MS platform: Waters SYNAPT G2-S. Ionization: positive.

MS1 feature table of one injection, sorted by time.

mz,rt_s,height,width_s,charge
1097.956,406,1.5e3,11,-
1112.189,406,1.1e3,19,-
352.244,406,8.6e2,6,-
1166.340,407,1.5e3,23,-
353.230,407,1.2e3,10,-
1036.841,407,1.2e3,12,-
1100.367,408,1.7e3,22,-
1169.398,408,1.4e3,5,-
1101.795,408,1.1e3,20,-
1050.454,408,1.0e3,8,-
1100.831,410,1.5e3,8,-
985.372,410,6.6e2,11,-
1036.858,411,1.8e3,15,-
1166.300,411,8.9e2,13,-
1170.106,411,6.9e2,12,-
1101.727,412,2.1e3,6,-
1170.697,412,1.2e3,11,-
1101.773,412,1.1e3,11,-
1050.685,412,9.1e2,10,-
1169.574,412,7.9e2,16,-
1102.321,412,5.8e2,7,-
1101.432,413,2.5e3,5,-
1100.293,413,1.4e3,6,-
1097.613,413,9.1e2,15,-
1101.232,414,8.3e2,7,-
1181.714,415,1.0e3,16,-
348.183,415,6.1e2,4,-
1169.825,416,2.5e3,11,-
1101.007,416,7.5e2,10,-
1101.674,416,6.7e2,10,-
332.152,417,9.8e2,6,-
1101.414,417,7.1e2,6,-
1039.180,419,8.5e2,10,-
144.993,419,6.9e2,46,-
1098.000,419,4.8e2,8,-
1181.841,420,7.7e2,20,-
1166.157,420,6.6e2,6,-
1039.669,421,1.0e3,6,-
1100.421,421,1.0e3,9,-
1097.479,421,8.7e2,7,-
